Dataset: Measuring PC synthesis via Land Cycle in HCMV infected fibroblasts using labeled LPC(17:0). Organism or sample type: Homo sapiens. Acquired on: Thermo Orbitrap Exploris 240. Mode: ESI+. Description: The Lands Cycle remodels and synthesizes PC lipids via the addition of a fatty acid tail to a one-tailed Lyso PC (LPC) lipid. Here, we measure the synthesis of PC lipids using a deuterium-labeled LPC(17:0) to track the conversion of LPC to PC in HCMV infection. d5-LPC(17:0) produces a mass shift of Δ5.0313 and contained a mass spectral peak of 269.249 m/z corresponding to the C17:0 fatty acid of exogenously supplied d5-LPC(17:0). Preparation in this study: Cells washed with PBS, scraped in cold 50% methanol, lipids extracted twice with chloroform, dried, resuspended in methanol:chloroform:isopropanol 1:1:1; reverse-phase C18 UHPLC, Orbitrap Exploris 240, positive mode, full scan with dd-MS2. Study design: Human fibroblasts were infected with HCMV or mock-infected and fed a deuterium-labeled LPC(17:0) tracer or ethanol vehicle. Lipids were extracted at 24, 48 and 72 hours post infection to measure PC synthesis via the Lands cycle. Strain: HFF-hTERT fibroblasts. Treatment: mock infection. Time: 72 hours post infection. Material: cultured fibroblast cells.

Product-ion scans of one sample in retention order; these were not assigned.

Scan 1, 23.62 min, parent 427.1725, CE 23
strong (>30%): 427.173
medium (5-30%): 59.894 85.918 196.904 206.205 280.240

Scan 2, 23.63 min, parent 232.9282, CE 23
strong (>30%): 56.988 87.064 165.911 185.224 210.054

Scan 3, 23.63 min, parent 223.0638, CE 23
strong (>30%): 223.064
medium (5-30%): 73.944 111.925 156.088 181.085 207.151

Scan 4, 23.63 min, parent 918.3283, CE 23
strong (>30%): 315.248 396.831 404.769 406.359 507.512 786.241 901.849

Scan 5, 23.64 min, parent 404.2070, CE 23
strong (>30%): 61.988 89.931 179.835 240.235 285.195 317.121 391.006

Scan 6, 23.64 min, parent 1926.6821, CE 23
strong (>30%): 202.089 227.162 276.467 444.832 468.014 625.583 931.665 1005.101 1753.865

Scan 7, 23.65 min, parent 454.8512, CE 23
strong (>30%): 56.164 84.503 95.442 117.559 121.674 141.755 145.374 148.616 195.405 327.026

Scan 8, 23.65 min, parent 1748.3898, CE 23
strong (>30%): 201.604 202.089 238.468 396.529 532.077 631.875 817.551 1660.448

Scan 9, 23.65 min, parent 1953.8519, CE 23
strong (>30%): 281.581 378.597 518.676 541.069 1227.133

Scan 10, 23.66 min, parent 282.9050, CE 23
strong (>30%): 61.036 89.098 164.931 202.089 272.124

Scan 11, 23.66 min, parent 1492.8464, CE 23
strong (>30%): 174.150 272.644 347.485 381.659 619.882

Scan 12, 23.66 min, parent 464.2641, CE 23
strong (>30%): 109.939 165.955 202.066 389.991 409.884

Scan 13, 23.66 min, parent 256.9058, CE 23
strong (>30%): 61.924 79.986 108.932 185.105 220.218

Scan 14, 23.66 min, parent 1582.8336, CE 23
strong (>30%): 163.715 178.807 230.389 238.576 241.941 291.226 373.260 420.287 643.481 1074.302

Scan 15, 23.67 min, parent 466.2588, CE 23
strong (>30%): 79.980 85.907 90.052 98.858 117.142 123.085 133.947 213.051 256.167

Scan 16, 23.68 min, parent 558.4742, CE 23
strong (>30%): 69.354 86.319 105.355 108.523 133.040 203.305 220.283 282.725 317.848

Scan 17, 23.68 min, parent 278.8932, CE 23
strong (>30%): 80.924 89.056 101.939 204.221 232.746

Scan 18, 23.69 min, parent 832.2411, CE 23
strong (>30%): 355.069
medium (5-30%): 107.967 221.085 239.095 281.051 299.062 359.029 415.037 429.090 503.106

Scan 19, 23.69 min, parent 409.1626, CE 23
strong (>30%): 409.162
medium (5-30%): 110.062 167.929 236.101

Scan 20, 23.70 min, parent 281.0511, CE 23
strong (>30%): 56.106 56.389 57.397 61.141 76.518 78.136 83.439 101.003 228.525 281.052

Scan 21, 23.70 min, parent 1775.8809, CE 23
strong (>30%): 187.648 260.603 443.798 476.121 629.671 692.799 737.253 1245.185 1355.437 1557.072

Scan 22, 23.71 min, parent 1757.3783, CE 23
strong (>30%): 161.136 176.523 205.884 225.990 328.297 394.735 456.644 726.121 802.797 948.285

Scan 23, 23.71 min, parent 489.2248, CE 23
strong (>30%): 489.225
medium (5-30%): 73.021 157.995 202.065 296.838 298.790 478.501

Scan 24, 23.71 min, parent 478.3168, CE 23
strong (>30%): 89.951 202.148 348.822 408.102

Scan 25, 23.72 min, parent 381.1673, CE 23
strong (>30%): 381.168
medium (5-30%): 52.052 195.088 214.034 262.951 272.832 345.270

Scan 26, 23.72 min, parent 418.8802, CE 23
strong (>30%): 83.983 143.125 227.994 244.114 350.893 400.914

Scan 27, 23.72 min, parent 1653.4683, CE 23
strong (>30%): 191.192 241.819 251.105 494.192 642.336 1176.008 1200.280 1403.786

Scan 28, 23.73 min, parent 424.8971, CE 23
strong (>30%): 98.061 126.053 356.850 357.253

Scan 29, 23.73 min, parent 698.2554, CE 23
strong (>30%): 118.862 126.827 239.095 245.285 295.103 369.123 432.275 516.184 563.136

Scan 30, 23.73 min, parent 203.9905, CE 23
strong (>30%): 203.990
medium (5-30%): 83.011 164.001 202.065

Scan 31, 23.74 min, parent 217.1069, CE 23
strong (>30%): 217.108
medium (5-30%): 57.065 155.071 176.123 178.825

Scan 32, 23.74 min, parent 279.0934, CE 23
strong (>30%): 85.047 279.093
medium (5-30%): 57.006 273.983

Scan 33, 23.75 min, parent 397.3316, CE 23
strong (>30%): 397.331
medium (5-30%): 92.071 99.922 125.029 130.976 147.148 311.967 315.199 366.155 371.974

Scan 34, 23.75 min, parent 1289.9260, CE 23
strong (>30%): 168.198 171.970 339.874 407.210 629.115 905.034

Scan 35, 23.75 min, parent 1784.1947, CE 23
strong (>30%): 181.888 202.066 213.938 231.745 231.910 289.203 361.377 401.596 877.105 958.490

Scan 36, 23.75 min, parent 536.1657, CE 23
strong (>30%): 68.013 88.978 178.886 281.052 287.763 299.062 431.199 458.370 467.430 503.106

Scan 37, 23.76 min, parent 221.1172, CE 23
strong (>30%): 90.977 221.117
medium (5-30%): 55.540 111.162 140.448 161.171 186.611 204.458

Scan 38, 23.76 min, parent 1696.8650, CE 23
strong (>30%): 151.012 163.057 195.526 752.067 820.580 827.919 1102.152 1538.572 1671.215 1687.543

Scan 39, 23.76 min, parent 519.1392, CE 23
strong (>30%): 93.002 131.138 209.207 256.165 367.971 397.980 458.862

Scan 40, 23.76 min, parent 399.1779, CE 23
strong (>30%): 399.178
weak (<5%): 125.927 154.806 171.179 319.150

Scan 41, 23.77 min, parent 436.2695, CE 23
strong (>30%): 65.007 89.959 112.109 200.797 202.089 230.809 333.784

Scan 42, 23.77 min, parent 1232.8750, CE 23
strong (>30%): 134.930 263.851 330.863 696.025 880.139 920.612 1157.749

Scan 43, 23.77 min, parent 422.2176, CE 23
strong (>30%): 54.001 68.086 88.978 147.032 158.024

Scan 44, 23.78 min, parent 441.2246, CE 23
strong (>30%): 441.225
weak (<5%): 81.059 111.128 234.170 313.029

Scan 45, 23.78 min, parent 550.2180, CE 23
strong (>30%): 77.084 139.899 144.891 166.905 272.759

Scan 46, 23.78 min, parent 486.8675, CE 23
strong (>30%): 72.051 73.097 112.922 272.129 295.726 424.947

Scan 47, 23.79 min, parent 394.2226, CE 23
strong (>30%): 53.081 98.608 150.692 198.670

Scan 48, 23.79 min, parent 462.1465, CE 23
strong (>30%): 52.945 54.072 54.968 123.116 356.859 445.747

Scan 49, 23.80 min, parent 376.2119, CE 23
strong (>30%): 58.043 91.872 191.005 212.935 248.867 259.800 275.086

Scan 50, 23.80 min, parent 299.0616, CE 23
strong (>30%): 85.998 153.955 176.158 202.065 225.127 233.770 299.063

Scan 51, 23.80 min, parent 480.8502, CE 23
strong (>30%): 52.066 155.997 210.180 219.797 241.728 282.905 441.469 447.896

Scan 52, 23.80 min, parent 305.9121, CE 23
strong (>30%): 120.102 134.993 149.180 202.066

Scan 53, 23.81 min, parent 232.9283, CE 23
strong (>30%): 84.056 134.979 151.930 202.066 202.089 208.038 214.919

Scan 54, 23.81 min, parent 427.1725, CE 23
strong (>30%): 298.009 427.173
medium (5-30%): 76.913 85.981 150.194 182.812 206.969 388.263 389.402 399.481

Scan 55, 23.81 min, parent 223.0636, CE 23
strong (>30%): 202.089 223.064
medium (5-30%): 53.027 63.014 68.077 178.223 207.033

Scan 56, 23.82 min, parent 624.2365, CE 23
strong (>30%): 70.903 119.985 120.884 202.066 202.089 239.095

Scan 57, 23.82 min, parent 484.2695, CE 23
strong (>30%): 117.010 241.825 247.823 279.244 484.273

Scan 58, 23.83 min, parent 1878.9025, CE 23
strong (>30%): 157.333 192.892 202.089 215.028 380.860 483.884 512.305 675.844 932.478 1304.664

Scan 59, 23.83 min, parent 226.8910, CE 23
strong (>30%): 62.102 63.644 70.543 72.078 72.806 85.722 89.768 104.893 138.438 182.619

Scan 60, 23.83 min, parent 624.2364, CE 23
strong (>30%): 79.661 103.473 122.921 245.430 552.645

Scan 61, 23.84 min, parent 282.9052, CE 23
strong (>30%): 57.257 57.703 81.725 102.485 169.435

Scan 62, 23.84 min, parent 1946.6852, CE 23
strong (>30%): 202.089 202.133 294.206 405.981 409.223 416.728 1090.900 1135.466 1156.040 1940.477

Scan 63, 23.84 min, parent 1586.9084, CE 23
strong (>30%): 200.602 220.055 317.371 401.478 437.711 531.170 1148.138

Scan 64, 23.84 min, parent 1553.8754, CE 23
strong (>30%): 249.665 359.378 412.807 726.866 1002.176

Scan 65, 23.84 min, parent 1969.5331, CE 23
strong (>30%): 202.089 208.810 221.106 235.526 298.169 311.949 812.160 829.358 1572.007 1689.984

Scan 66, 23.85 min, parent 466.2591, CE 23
strong (>30%): 55.579 57.883 58.667 62.851 70.170 89.087 115.340 117.282 233.310 267.415

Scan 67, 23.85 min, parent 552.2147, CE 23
strong (>30%): 61.791 69.954 83.854 132.763 148.448 167.015 181.663 547.034

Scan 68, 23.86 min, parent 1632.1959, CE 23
strong (>30%): 189.552 202.089 232.523 415.275 455.207 583.148 613.066 1449.386

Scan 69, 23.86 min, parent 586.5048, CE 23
strong (>30%): 72.397 109.849 131.352 155.185 161.402 248.813 278.561

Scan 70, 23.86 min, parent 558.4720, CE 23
strong (>30%): 73.105 87.877 160.919 175.962 182.958 188.154 225.864 253.988 304.145 472.210

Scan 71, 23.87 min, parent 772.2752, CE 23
strong (>30%): 82.915 90.893 107.967 117.150 239.095 273.953 432.745 455.878 488.283 636.856

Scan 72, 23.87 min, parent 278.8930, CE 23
strong (>30%): 58.072 77.901 99.906 111.953 136.878 159.029 228.982 249.021 274.098

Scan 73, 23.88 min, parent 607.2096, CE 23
strong (>30%): 69.101 89.894 126.098 150.153 231.934 246.070 330.152 363.404 470.320

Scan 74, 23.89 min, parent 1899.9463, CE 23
strong (>30%): 173.218 202.089 244.029 293.962 386.149 465.787 605.230 612.208 738.216 1257.454

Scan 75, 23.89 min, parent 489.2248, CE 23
strong (>30%): 489.225
medium (5-30%): 86.061 112.091 170.994 200.891 220.899 238.986 373.027 418.992

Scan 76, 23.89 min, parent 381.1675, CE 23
strong (>30%): 381.167
medium (5-30%): 183.912 231.113 231.778

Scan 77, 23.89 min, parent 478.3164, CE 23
strong (>30%): 139.051 142.029 202.089 302.961 323.705 331.160 335.751 406.347

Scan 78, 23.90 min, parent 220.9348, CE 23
strong (>30%): 90.977
medium (5-30%): 65.905 165.054

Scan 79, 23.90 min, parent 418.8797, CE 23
strong (>30%): 75.942 77.087 79.929 115.077 142.031 221.249 298.125 303.890 350.892 413.844

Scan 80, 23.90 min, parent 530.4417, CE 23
strong (>30%): 60.391 68.139 94.829 123.964 173.309 173.967 202.089 258.502

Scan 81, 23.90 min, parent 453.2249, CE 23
strong (>30%): 108.940 453.224
medium (5-30%): 57.375 57.467 73.173 73.363 125.812 405.948

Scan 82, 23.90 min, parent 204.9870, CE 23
strong (>30%): 204.987
medium (5-30%): 76.013 88.978 126.834 161.075

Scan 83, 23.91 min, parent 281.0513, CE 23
strong (>30%): 50.242 77.431 77.654 110.829 116.459 119.572 122.526 133.612 139.450 281.052

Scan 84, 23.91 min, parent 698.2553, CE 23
strong (>30%): 100.883 128.047 225.043 239.095 295.103 314.670 369.123 405.057 556.508

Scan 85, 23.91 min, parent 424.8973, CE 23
strong (>30%): 54.082 64.973 395.306

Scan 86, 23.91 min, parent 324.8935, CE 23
strong (>30%): 53.401 54.806 62.529 84.124 91.422 115.755 123.045 123.513 178.100 191.110

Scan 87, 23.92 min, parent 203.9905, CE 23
strong (>30%): 203.991
medium (5-30%): 55.065 83.949 94.080

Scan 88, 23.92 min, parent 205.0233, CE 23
strong (>30%): 205.023
medium (5-30%): 170.013

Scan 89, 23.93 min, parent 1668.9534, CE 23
strong (>30%): 232.255 241.449 270.733 305.949 365.337 916.431 945.194

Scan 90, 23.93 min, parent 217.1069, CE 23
strong (>30%): 155.070 217.107
medium (5-30%): 102.878 106.939 148.829 158.050 170.001

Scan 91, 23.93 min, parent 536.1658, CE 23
strong (>30%): 172.865 247.077 270.022 281.052 299.061 365.950 415.037 503.106 516.129

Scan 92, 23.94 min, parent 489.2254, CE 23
strong (>30%): 70.926 81.956 113.921 146.907

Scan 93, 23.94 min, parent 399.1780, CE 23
strong (>30%): 399.178
medium (5-30%): 202.089
weak (<5%): 89.960 262.840 325.395 390.255

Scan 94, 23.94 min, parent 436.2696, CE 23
strong (>30%): 192.826 223.235 307.220 338.830

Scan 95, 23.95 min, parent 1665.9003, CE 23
strong (>30%): 172.758 173.382 196.310 208.841 229.312 266.974 282.327 656.228 709.042 1000.417

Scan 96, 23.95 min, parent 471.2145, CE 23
strong (>30%): 355.145 471.214
medium (5-30%): 94.124 149.087 176.994 178.804

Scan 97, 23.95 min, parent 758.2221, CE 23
strong (>30%): 281.051 299.062 355.070 359.029 415.036 429.088 503.108
medium (5-30%): 184.073 221.084 239.095

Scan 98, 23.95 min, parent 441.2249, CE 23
strong (>30%): 441.224
medium (5-30%): 203.085
weak (<5%): 109.961 276.142 338.262 344.116 398.096

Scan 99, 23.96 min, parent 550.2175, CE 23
strong (>30%): 66.032 172.848 242.939 408.400 421.107 438.815 465.300 527.845 540.910

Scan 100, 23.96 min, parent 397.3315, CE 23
strong (>30%): 120.997 135.993 213.891 376.664 397.331

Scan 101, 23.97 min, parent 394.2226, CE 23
strong (>30%): 73.931 105.935 131.829

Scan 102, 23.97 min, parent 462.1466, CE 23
strong (>30%): 117.068 155.867 264.714 437.723

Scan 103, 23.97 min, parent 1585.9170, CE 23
strong (>30%): 202.066 289.323 593.084

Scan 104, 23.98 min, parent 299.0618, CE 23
strong (>30%): 85.036 97.127 98.873 154.959 179.208 299.062

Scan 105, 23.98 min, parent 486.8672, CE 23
strong (>30%): 75.898 96.963 97.123 109.115 303.999 415.947

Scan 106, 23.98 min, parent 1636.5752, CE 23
strong (>30%): 152.917 156.650 186.213 197.770 209.337 222.970 486.537

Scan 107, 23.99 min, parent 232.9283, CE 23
strong (>30%): 60.024

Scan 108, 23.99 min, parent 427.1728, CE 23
strong (>30%): 95.072 171.039 427.172
medium (5-30%): 52.050 56.960 62.067 63.917 89.948 306.808 331.057

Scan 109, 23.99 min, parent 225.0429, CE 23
strong (>30%): 83.325 98.718 160.281 225.043
medium (5-30%): 126.278 200.641

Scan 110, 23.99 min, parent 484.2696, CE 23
strong (>30%): 65.555 70.915 71.531 76.899 108.776 132.425 174.599 237.574 260.480 407.647

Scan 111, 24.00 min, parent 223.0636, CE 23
strong (>30%): 223.064
medium (5-30%): 77.003 93.863

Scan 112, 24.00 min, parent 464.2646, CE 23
strong (>30%): 76.980 112.034 141.018 155.907 180.886 263.993 305.205

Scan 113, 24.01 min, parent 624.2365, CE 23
strong (>30%): 67.029 89.443 94.187 128.337 168.729 190.673 278.454 384.598 387.080 397.433

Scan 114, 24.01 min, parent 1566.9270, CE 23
strong (>30%): 164.248 232.487 344.138 563.294 635.015 698.614 780.445 1013.768 1101.658 1102.573

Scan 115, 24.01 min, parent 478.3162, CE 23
strong (>30%): 60.962 164.858 232.251 333.722 335.305 373.001

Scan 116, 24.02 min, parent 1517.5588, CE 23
strong (>30%): 159.827 202.066 232.901 247.451 674.327 796.959 1085.931 1096.922 1120.906 1445.619

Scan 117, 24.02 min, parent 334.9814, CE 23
strong (>30%): 50.041 88.053 205.022 214.821 226.822 242.222

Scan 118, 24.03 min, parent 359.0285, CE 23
strong (>30%): 89.028 130.959 202.066
